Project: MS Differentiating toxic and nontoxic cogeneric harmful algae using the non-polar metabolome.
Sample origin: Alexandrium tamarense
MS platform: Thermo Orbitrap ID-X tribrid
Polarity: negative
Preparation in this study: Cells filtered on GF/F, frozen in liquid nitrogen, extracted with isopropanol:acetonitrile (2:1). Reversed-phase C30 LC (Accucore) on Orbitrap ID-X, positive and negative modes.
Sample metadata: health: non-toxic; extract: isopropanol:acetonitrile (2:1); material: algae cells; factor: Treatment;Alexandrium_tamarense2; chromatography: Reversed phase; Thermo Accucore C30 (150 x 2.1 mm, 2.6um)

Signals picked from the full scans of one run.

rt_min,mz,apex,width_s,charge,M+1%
3.40,725.500,2.1e5,13,-,-
3.40,621.452,1.6e5,4,1,42
3.40,676.448,1.5e5,3,-,-
3.40,657.280,1.4e5,8,-,-
3.40,792.563,1.3e5,5,-,-
3.40,965.565,1.2e5,8,1,77
3.41,878.600,3.4e5,4,1,71
3.41,689.463,3.0e5,4,1,53
3.41,619.530,1.6e5,5,-,-
3.41,355.019,1.2e5,11,-,-
3.42,773.500,6.9e5,4,1,53
3.42,861.585,5.7e5,4,1,56
3.42,1010.854,4.6e5,3,1,65
3.42,683.420,2.4e5,4,1,45
3.42,871.519,1.7e5,4,-,-
3.43,818.579,5.8e5,4,1,58
3.43,744.482,4.3e5,4,1,41
3.43,533.389,1.6e5,4,-,-
3.43,525.454,1.3e5,5,-,-
3.43,903.887,1.3e5,2,-,-
3.43,726.503,1.2e5,6,-,-
3.44,664.516,5.2e5,4,1,42
3.44,467.411,3.8e5,9,1,30
3.44,933.502,3.6e5,3,1,55
3.44,743.487,3.3e5,5,-,-
3.44,602.446,3.0e5,4,1,40
3.44,509.495,2.0e5,7,1,35
3.44,627.484,1.9e5,4,1,46
3.44,231.932,1.7e5,9,-,-
3.45,680.430,6.0e5,4,1,40
3.45,813.516,3.6e5,4,1,51
3.45,792.527,3.2e5,5,1,39
3.45,621.546,3.1e5,12,1,47
3.45,868.594,2.6e5,4,1,53
3.45,197.808,2.4e5,3,-,-
3.45,634.424,2.3e5,4,1,40
3.45,168.836,1.9e5,3,-,-
3.45,195.811,1.8e5,3,-,-
3.45,170.833,1.7e5,5,-,-
3.45,649.578,1.6e5,7,-,-
3.45,693.604,1.5e5,14,-,-
3.45,593.478,1.4e5,3,-,-
3.45,1079.287,1.3e5,3,-,-
3.45,199.805,1.3e5,2,-,-
3.46,565.520,8.0e5,7,1,39
3.46,869.542,6.8e5,4,1,54
3.46,595.530,5.4e5,6,1,41
3.46,579.535,5.0e5,4,1,45
3.46,493.427,4.1e5,4,1,42
3.46,628.461,3.2e5,7,-,-
3.46,611.292,3.2e5,6,1,25
3.46,769.562,3.2e5,3,-,-
3.46,653.442,2.6e5,3,-,-
3.46,696.453,2.5e5,3,-,-
3.46,437.400,2.4e5,7,1,29
3.46,650.500,2.2e5,5,1,54
3.46,493.463,1.8e5,3,-,-
3.46,545.422,1.8e5,4,1,45
3.46,1073.851,1.7e5,4,-,-
3.46,676.487,1.6e5,9,-,-
3.46,499.380,1.4e5,4,-,-
3.46,543.407,1.3e5,4,-,-
3.47,577.520,6.8e5,5,1,45
3.47,1632.005,5.2e5,3,1,81
3.47,595.494,1.8e5,4,1,44
3.47,913.569,1.4e5,4,1,72
3.47,1064.537,1.3e5,4,1,81
3.47,605.551,1.3e5,5,-,-
3.47,889.616,1.2e5,3,-,-
3.47,640.461,3.6e5,6,1,37
3.47,686.500,3.3e5,4,1,44
3.47,609.546,3.0e5,4,1,61
3.47,635.562,2.7e5,13,1,46
3.47,720.453,1.9e5,4,-,-
3.47,1001.551,1.7e5,3,1,99
3.47,1618.055,1.4e5,3,-,-
3.47,890.620,1.4e5,3,-,-
3.47,300.992,1.2e5,14,-,-
3.47,1614.027,1.2e5,4,1,153
3.48,721.449,7.8e5,4,1,36
3.48,1145.682,5.5e5,4,1,60
3.48,609.473,2.3e5,8,-,-
3.48,625.422,2.0e5,3,-,-
3.48,747.483,1.9e5,9,-,-
3.49,673.468,5.4e5,4,1,40
3.49,730.475,3.7e5,4,1,47
3.49,1553.957,3.5e5,4,1,63
3.49,682.526,2.8e5,3,1,40
3.49,173.436,2.2e5,8,-,-
3.49,771.546,2.1e5,4,-,-
3.49,809.490,1.5e5,3,-,-
3.49,805.503,1.4e5,3,1,53
3.49,791.420,1.3e5,5,-,-
3.50,813.481,2.3e5,5,-,-
3.50,865.409,2.2e5,5,-,-
3.50,759.491,1.8e5,4,-,-
3.50,1765.951,1.3e5,29,-,-
3.50,648.484,1.2e5,3,-,-
3.51,999.498,4.4e5,3,1,62
3.51,809.509,2.1e5,6,1,34
3.51,629.465,1.5e5,6,-,-
3.52,1366.976,6.6e5,3,1,69
3.52,705.471,6.0e5,4,1,44
3.52,849.585,3.5e5,6,1,51
3.52,1386.981,3.1e5,3,1,57
3.52,1596.093,1.5e5,3,-,-
3.52,1513.997,1.2e5,2,1,92
3.53,620.489,2.3e5,8,-,-
3.53,1557.991,1.9e5,2,1,57
3.54,877.580,2.4e5,5,1,87
3.54,1843.136,1.3e5,2,-,-
3.55,1625.101,2.5e5,3,1,109
3.55,794.542,2.3e5,3,1,48
3.55,1495.059,1.8e5,3,1,102
3.56,869.543,6.3e5,4,1,46
3.56,734.483,2.9e5,3,1,43
3.56,639.438,1.8e5,3,-,-
3.57,1634.192,4.2e5,4,1,89
3.58,984.599,2.8e5,5,1,30
3.58,1764.234,1.8e5,3,1,114
3.58,894.587,1.5e5,5,1,63
3.59,732.490,2.9e5,3,-,-
3.59,1504.151,2.2e5,3,1,84
3.59,951.235,1.6e5,4,1,73
3.59,654.477,1.6e5,6,1,38
3.59,972.603,2.7e5,5,1,59
3.59,766.524,1.3e5,5,-,-
3.59,1383.018,1.2e5,3,1,78
3.60,842.561,2.8e5,6,1,50
3.60,1159.698,1.3e5,3,1,78
3.60,1595.156,1.3e5,3,-,-
3.61,731.487,7.7e5,5,-,-
3.61,653.442,6.1e5,4,1,39
3.61,702.503,4.6e5,10,-,-
3.61,886.567,1.3e5,4,-,-
3.61,1548.154,1.2e5,3,1,102
3.62,697.449,7.5e5,4,1,43
3.62,727.516,5.9e5,13,1,58
3.62,467.411,2.5e5,12,1,35
3.62,659.445,2.2e5,5,1,43
3.62,660.461,2.0e5,6,-,-
3.62,696.453,1.8e5,3,-,-
3.62,691.479,1.8e5,7,-,-
3.62,308.998,1.4e5,16,-,-
3.63,158.975,6.6e5,3,-,-
3.63,633.429,6.2e5,7,1,48
3.63,837.498,3.3e5,4,1,58
3.63,905.544,3.0e5,4,1,59
3.63,552.509,2.6e5,11,-,-
3.63,669.495,2.0e5,8,1,40
3.63,551.470,1.7e5,10,1,34
3.63,759.482,1.5e5,4,-,-
3.63,829.547,1.3e5,4,-,-
3.64,804.584,3.6e5,4,1,53
3.64,789.529,1.9e5,4,-,-
3.64,661.464,1.4e5,3,-,-
3.64,853.563,1.3e5,9,-,-
3.64,623.562,1.3e5,11,-,-
3.64,792.540,1.2e5,4,-,-
3.65,999.498,4.1e5,4,1,76
3.65,696.542,3.9e5,4,1,48
3.65,933.567,3.8e5,6,1,47
3.65,786.530,2.8e5,5,-,-
3.65,732.482,2.1e5,7,1,52
3.65,571.436,2.1e5,4,-,-
3.65,949.534,1.8e5,5,1,57
3.65,910.536,1.8e5,5,1,68
3.65,231.932,1.4e5,9,-,-
3.66,917.546,4.4e5,5,1,59
3.66,595.530,3.9e5,10,-,-
3.66,864.546,3.9e5,5,-,-
3.66,662.500,3.0e5,4,1,47
3.66,1259.701,2.7e5,4,1,54
3.66,345.104,2.3e5,11,-,-
3.66,433.263,2.1e5,4,-,-
3.66,523.511,2.0e5,8,1,50
3.66,705.371,1.9e5,3,1,42
3.66,591.535,1.9e5,11,1,56
3.66,653.500,1.9e5,8,-,-
3.66,651.557,1.7e5,9,-,-
3.66,670.433,1.7e5,4,-,-
3.66,791.452,1.7e5,2,-,-
3.66,984.679,1.4e5,7,-,-
3.66,665.572,1.4e5,6,-,-
3.66,703.506,1.2e5,11,-,-
3.67,635.562,8.0e5,10,1,40
3.67,986.504,7.4e5,4,1,34
3.67,867.530,7.0e5,5,1,52
3.67,565.520,5.8e5,8,1,41
3.67,647.453,5.4e5,6,1,47
3.67,997.519,4.7e5,3,1,65
3.67,712.516,4.6e5,4,1,45
3.67,1017.577,4.3e5,4,1,67
3.67,579.535,4.1e5,8,-,-
3.67,609.546,3.1e5,10,1,41
3.67,643.494,3.0e5,4,1,41
3.67,849.585,2.6e5,6,1,59
3.67,735.465,2.6e5,5,1,40
3.67,425.400,2.4e5,12,1,37
3.67,547.438,2.0e5,3,-,-
